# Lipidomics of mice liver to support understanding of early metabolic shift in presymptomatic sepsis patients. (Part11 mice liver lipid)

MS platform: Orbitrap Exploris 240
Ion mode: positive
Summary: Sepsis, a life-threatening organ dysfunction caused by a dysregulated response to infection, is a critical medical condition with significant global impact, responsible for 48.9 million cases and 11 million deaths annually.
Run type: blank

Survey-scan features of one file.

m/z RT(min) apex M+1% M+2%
288.922 0.57 8.8e5 5 -
202.180 0.57 5.6e5 - -
226.952 0.57 4.7e5 - -
217.105 0.57 3.9e5 - -
424.897 0.57 2.7e5 - -
371.240 0.57 2.5e5 22 -
283.175 0.57 2.4e5 - -
388.254 0.57 2.3e5 20 -
215.070 0.58 4.0e5 - -
239.149 0.58 2.7e5 24 -
215.125 0.62 2.7e5 - -
218.211 0.63 5.5e6 12 -
251.185 0.63 3.5e5 15 -
273.167 0.63 2.3e5 - -
234.206 0.64 8.1e6 13 -
219.174 0.64 1.3e6 16 -
298.217 0.64 8.5e5 22 -
309.227 0.64 4.6e5 - -
216.196 0.66 6.1e5 - -
292.264 0.66 5.7e5 20 -
232.191 0.66 2.4e5 - -
246.243 0.68 3.8e6 16 -
202.217 0.69 1.4e6 14 -
262.238 0.71 5.4e6 15 -
244.227 0.74 5.1e5 13 -
415.212 0.75 4.8e5 28 -
460.269 0.75 4.0e5 26 -
488.301 0.75 3.9e5 29 -
202.180 0.75 2.8e5 - -
274.274 0.78 1.3e7 17 1
318.300 0.78 3.0e5 25 -
334.295 0.80 2.3e5 - -
230.248 0.81 4.6e6 15 1
290.269 0.83 1.4e7 17 2
288.253 0.85 2.7e5 20 -
288.290 0.86 4.9e5 19 -
272.258 0.88 1.2e6 17 -
223.064 0.88 2.1e5 - -
230.211 0.89 2.2e5 - -
304.285 0.91 5.3e5 20 -
302.305 0.97 7.4e5 21 -
282.905 0.99 3.4e5 - -
258.279 1.01 2.8e5 16 -
318.300 1.04 5.8e5 16 -
297.082 1.07 9.2e5 - -
223.064 1.07 6.2e5 - -
389.112 1.07 4.7e5 31 22
434.170 1.07 4.6e5 36 20
411.094 1.07 4.0e5 35 18
371.101 1.07 3.6e5 38 17
299.062 1.07 3.6e5 - -
427.068 1.07 2.3e5 34 25
258.243 1.15 6.5e5 17 -
402.358 1.38 2.1e5 25 -
529.399 1.40 7.0e6 29 5
528.392 1.40 4.5e5 - -
214.918 1.40 3.4e5 - -
463.131 1.41 1.7e6 41 28
371.101 1.41 9.1e5 30 16
508.188 1.41 8.6e5 39 24
297.082 1.41 7.4e5 - -
445.120 1.41 6.7e5 32 24
223.064 1.41 6.4e5 - -
480.157 1.41 3.5e5 36 28
299.062 1.41 3.0e5 22 -
485.113 1.41 3.0e5 45 32
501.086 1.41 2.6e5 36 30
487.353 1.47 3.4e5 30 -
654.332 1.56 1.0e7 36 8
682.363 1.56 5.2e6 43 9
710.394 1.56 5.0e6 43 10
637.305 1.56 3.3e6 36 7
696.379 1.56 1.1e6 42 9
680.348 1.56 7.7e5 40 -
659.287 1.56 4.2e5 35 -
219.174 1.66 2.6e5 - -
554.176 1.99 2.2e6 48 32
371.101 1.99 2.0e6 30 18
582.207 1.99 6.5e5 50 32
537.149 1.99 5.1e5 47 31
270.316 2.05 4.2e5 18 -
371.101 2.22 3.2e5 31 -
371.101 2.90 3.7e5 31 18
628.195 2.91 3.2e6 54 41
656.226 2.91 4.2e5 61 41
223.064 2.91 2.8e5 - -
445.120 3.22 2.3e5 48 27
538.145 3.37 8.6e5 52 31
521.118 3.37 6.6e5 42 30
299.062 3.37 2.2e5 18 17
368.425 3.54 2.1e5 32 -
538.145 3.56 5.4e5 53 34
521.118 3.56 4.4e5 52 32
702.214 3.73 4.1e6 64 51
730.245 3.73 4.5e5 69 48
338.342 3.91 4.1e5 25 -
596.223 4.15 2.9e5 52 37
640.195 4.34 2.6e5 59 44
614.162 4.35 6.7e5 40 -
595.137 4.35 2.3e5 55 39
612.163 4.39 1.5e6 56 -
822.481 4.49 2.1e5 61 20
804.264 4.73 2.4e5 63 49
776.232 4.74 2.6e6 70 57
640.195 5.40 3.9e5 60 46
670.243 5.40 2.3e5 50 40
686.182 5.71 1.0e6 - -
687.183 5.74 6.7e5 - -
688.181 5.74 4.9e5 52 -
850.251 6.14 1.5e6 80 71
759.588 6.54 3.6e5 56 13
738.647 6.97 1.8e6 44 14
714.214 7.14 2.6e5 68 56
536.166 7.18 5.9e5 51 33
760.199 7.53 3.0e5 72 57
924.270 8.02 8.3e5 90 82
753.613 8.13 1.5e7 45 11
775.596 8.13 4.5e5 47 15
752.607 8.14 9.9e5 - -
490.426 9.17 4.5e5 35 7
473.399 9.17 2.3e5 33 -
546.488 9.18 4.3e5 40 9
518.457 9.18 3.7e5 36 7
610.184 9.53 6.2e5 55 39
708.512 10.44 1.1e6 - -
999.289 10.45 4.4e5 - -
1000.288 10.46 4.7e5 57 34
709.515 10.47 5.1e5 - -
663.454 10.48 9.0e5 48 12
998.288 10.48 5.2e5 - -
722.528 10.48 4.1e5 61 21
680.480 10.49 5.7e5 53 -
685.436 10.49 3.0e5 43 -
736.543 10.52 2.7e6 53 16
684.203 12.21 3.1e5 66 51
708.370 13.14 2.2e5 - -
758.059 13.16 3.6e5 - -
767.729 13.16 2.2e5 - -
869.647 13.17 3.8e5 - -
727.878 13.17 2.8e5 - -
484.385 13.17 2.5e5 - -
858.041 13.17 2.4e5 - -
1068.043 13.17 2.3e5 - -
855.627 13.17 2.2e5 - -
1072.307 13.18 1.3e6 94 96
728.535 13.18 3.7e5 - -
818.598 13.18 3.4e5 - -
748.051 13.18 2.8e5 - -
726.535 13.18 2.7e5 - -
840.618 13.18 2.5e5 - -
884.647 13.18 2.2e5 - -
802.087 13.18 2.1e5 - -
836.618 13.19 4.7e5 - -
1096.812 13.19 3.8e5 72 -
789.244 13.19 3.2e5 98 -
765.438 13.19 2.9e5 - -
740.878 13.19 2.9e5 - -
836.956 13.19 2.8e5 - -
1097.064 13.19 2.7e5 - -
771.068 13.19 2.6e5 75 -
777.947 13.19 2.6e5 - -
1082.551 13.19 2.5e5 - -
804.087 13.19 2.5e5 - -
842.617 13.19 2.3e5 - -
712.525 13.19 2.3e5 - -
829.608 13.19 2.2e5 - -
1067.790 13.19 2.2e5 - -
798.921 13.19 2.2e5 - -
701.193 13.19 2.2e5 - -
849.626 13.19 2.2e5 - -
757.984 13.19 2.1e5 - -
803.590 13.20 9.0e5 - -
716.525 13.20 5.1e5 - -
780.073 13.20 4.8e5 - -
785.326 13.20 4.3e5 - -
811.097 13.20 4.2e5 - -
778.073 13.20 4.1e5 - -
760.227 13.20 4.0e5 70 -
799.961 13.20 3.6e5 - -
570.458 13.20 3.3e5 - -
1082.301 13.20 3.3e5 - -
736.041 13.20 3.1e5 - -
777.234 13.20 3.1e5 - -
847.619 13.20 3.0e5 - -
512.416 13.20 3.0e5 - -
737.391 13.20 2.9e5 - -
784.577 13.20 2.9e5 - -
774.900 13.20 2.9e5 - -
769.897 13.20 2.8e5 - -
468.390 13.20 2.8e5 - -
767.315 13.20 2.8e5 - -
738.044 13.20 2.6e5 - -
556.442 13.20 2.3e5 - -
754.056 13.20 2.3e5 - -
955.706 13.20 2.3e5 - -
709.023 13.20 2.1e5 - -
812.597 13.21 7.1e5 - -
745.548 13.21 6.5e5 - -
750.557 13.21 5.5e5 - -
792.705 13.21 5.5e5 - -
791.585 13.21 4.6e5 - -
789.079 13.21 4.4e5 70 -
754.556 13.21 4.4e5 - -
720.535 13.21 4.4e5 67 -
774.319 13.21 4.3e5 - -
786.579 13.21 4.2e5 126 -
526.432 13.21 4.1e5 - -
825.606 13.21 4.1e5 69 -
911.666 13.21 3.9e5 - -
721.204 13.21 3.8e5 78 -
807.593 13.21 3.7e5 - -
724.535 13.21 3.7e5 - -
869.447 13.21 3.3e5 - -
867.637 13.21 3.2e5 58 -
830.734 13.21 3.2e5 - -
779.949 13.21 2.9e5 - -
787.203 13.21 2.8e5 - -
787.328 13.21 2.8e5 - -
614.484 13.21 2.7e5 - -
1006.724 13.21 2.6e5 - -
752.719 13.21 2.4e5 112 -
1024.259 13.21 2.3e5 - -
809.594 13.21 2.2e5 - -
774.569 13.22 6.9e5 - -
781.576 13.22 6.2e5 83 -
818.100 13.22 5.1e5 - -
735.542 13.22 5.1e5 76 -
892.661 13.22 4.9e5 45 -
814.475 13.22 4.8e5 - -
1111.322 13.22 4.6e5 80 -
767.066 13.22 4.5e5 - -
815.600 13.22 4.3e5 125 -
808.969 13.22 4.2e5 - -
892.867 13.22 4.0e5 - -
769.066 13.22 3.8e5 - -
756.895 13.22 3.7e5 - -
701.524 13.22 3.7e5 - -
772.688 13.22 3.7e5 - -
774.071 13.22 3.7e5 - -
760.058 13.22 3.5e5 80 -
992.738 13.22 3.4e5 - -
768.941 13.22 3.4e5 - -
917.669 13.22 3.2e5 - -
876.641 13.22 3.1e5 - -
718.531 13.22 3.0e5 - -
905.660 13.22 3.0e5 - -
881.261 13.22 2.9e5 - -
747.223 13.22 2.8e5 142 -
880.646 13.22 2.7e5 - -
759.233 13.22 2.7e5 - -
893.069 13.22 2.6e5 - -
424.363 13.22 2.5e5 - -
743.213 13.22 2.4e5 - -
754.182 13.22 2.3e5 - -
746.888 13.24 6.7e5 - -
832.610 13.24 5.7e5 - -
788.956 13.24 5.7e5 - -
823.605 13.24 5.4e5 - -
740.549 13.24 5.3e5 68 -
752.557 13.24 5.1e5 52 -
794.085 13.24 4.5e5 127 -
819.978 13.24 4.4e5 - -
730.539 13.24 4.4e5 - -
765.567 13.24 4.2e5 - -
482.405 13.24 4.0e5 - -
755.555 13.24 3.9e5 - -
781.699 13.24 3.3e5 - -
838.114 13.24 3.3e5 103 -
734.541 13.24 3.1e5 - -
880.855 13.24 3.0e5 - -
856.305 13.24 2.9e5 - -
781.950 13.24 2.7e5 - -
756.307 13.24 2.3e5 - -
801.588 13.25 8.1e5 - -
801.712 13.25 6.3e5 - -
732.542 13.25 5.6e5 - -
814.223 13.25 5.0e5 - -
834.237 13.25 4.8e5 - -
819.724 13.25 4.6e5 - -
826.983 13.25 4.4e5 - -
796.336 13.25 4.3e5 - -
775.948 13.25 4.1e5 - -
748.662 13.25 4.1e5 - -
809.093 13.25 4.0e5 - -
904.274 13.25 3.8e5 - -
720.872 13.25 3.6e5 - -
820.102 13.25 3.5e5 119 -
776.195 13.25 3.5e5 - -
767.191 13.25 3.5e5 - -
800.088 13.25 3.5e5 - -
830.986 13.25 3.3e5 - -
779.823 13.25 3.3e5 - -
980.722 13.25 3.2e5 - -
1125.581 13.25 3.1e5 102 -
791.082 13.25 3.0e5 - -
1111.573 13.25 2.9e5 - -
864.636 13.25 2.5e5 - -
776.075 13.26 5.6e5 115 -
841.618 13.26 5.5e5 - -
785.455 13.26 5.2e5 - -
727.540 13.26 5.0e5 - -
796.086 13.26 4.7e5 120 -
768.566 13.26 4.3e5 - -
788.832 13.26 4.2e5 - -
438.379 13.26 4.0e5 - -
807.468 13.26 3.5e5 - -
821.851 13.26 3.4e5 - -
840.118 13.26 3.4e5 - -
625.237 13.26 3.4e5 - -
904.074 13.26 3.2e5 - -
807.345 13.26 3.2e5 - -
766.453 13.26 3.1e5 - -
778.578 13.26 3.1e5 - -
749.052 13.26 2.8e5 - -
991.735 13.26 2.7e5 - -
907.666 13.26 2.2e5 - -
972.720 13.26 2.2e5 - -
834.615 13.27 7.3e5 - -
828.859 13.27 6.6e5 - -
828.734 13.27 6.0e5 - -
797.588 13.27 5.3e5 - -
763.563 13.27 5.3e5 - -
779.244 13.27 5.2e5 - -
756.445 13.27 5.2e5 - -
756.668 13.27 5.2e5 - -
755.001 13.27 5.2e5 - -
740.217 13.27 5.0e5 - -
814.099 13.27 5.0e5 131 -
740.435 13.27 4.9e5 - -
823.105 13.27 4.8e5 - -
821.728 13.27 4.8e5 - -
821.478 13.27 4.8e5 - -
768.818 13.27 4.8e5 - -
834.489 13.27 4.6e5 - -
808.720 13.27 4.6e5 - -
847.121 13.27 4.5e5 - -
836.114 13.27 4.5e5 - -
888.652 13.27 4.4e5 - -
823.478 13.27 4.4e5 - -
768.006 13.27 4.4e5 - -
816.223 13.27 4.4e5 - -
1125.832 13.27 4.2e5 - -
915.676 13.27 4.1e5 - -
750.219 13.27 4.0e5 - -
745.105 13.27 4.0e5 104 -
739.549 13.27 3.9e5 - -
738.767 13.27 3.8e5 - -
828.984 13.27 3.8e5 - -
841.492 13.27 3.7e5 - -
915.881 13.27 3.7e5 - -
777.828 13.27 3.7e5 - -
856.634 13.27 3.6e5 - -
1140.342 13.27 3.5e5 78 -
823.728 13.27 3.4e5 - -
830.859 13.27 3.3e5 - -
719.535 13.27 3.1e5 - -
854.627 13.27 3.1e5 - -
496.421 13.27 3.0e5 - -
867.135 13.27 3.0e5 - -
1140.093 13.27 2.9e5 133 -
734.047 13.27 2.7e5 - -
772.068 13.27 2.7e5 - -
810.597 13.28 8.6e5 - -
759.895 13.28 5.9e5 - -
803.472 13.28 5.8e5 - -
810.720 13.28 5.2e5 - -
624.236 13.28 5.1e5 - -
829.108 13.28 5.0e5 - -
827.108 13.28 5.0e5 61 -
894.659 13.28 4.9e5 - -
805.218 13.28 4.9e5 - -
881.648 13.28 4.8e5 - -
816.600 13.28 4.8e5 - -
808.595 13.28 4.8e5 - -
812.472 13.28 4.7e5 - -
740.324 13.28 4.7e5 - -
835.868 13.28 4.6e5 - -
797.838 13.28 4.6e5 - -
852.626 13.28 4.5e5 - -
827.234 13.28 4.5e5 - -
849.123 13.28 4.3e5 - -
794.335 13.28 4.3e5 - -
803.215 13.28 4.2e5 86 -
750.108 13.28 4.2e5 - -
823.355 13.28 4.2e5 - -
854.377 13.28 4.1e5 - -
815.976 13.28 4.0e5 103 -
742.102 13.28 3.9e5 - -
801.839 13.28 3.8e5 - -
839.991 13.28 3.8e5 - -
749.997 13.28 3.7e5 85 -
843.244 13.28 3.7e5 - -
763.118 13.28 3.5e5 - -
760.003 13.28 3.4e5 - -
837.865 13.28 3.3e5 - -
844.620 13.28 3.2e5 - -
763.439 13.28 2.9e5 - -
748.927 13.28 2.9e5 - -
758.448 13.28 2.7e5 - -
952.702 13.28 2.6e5 - -
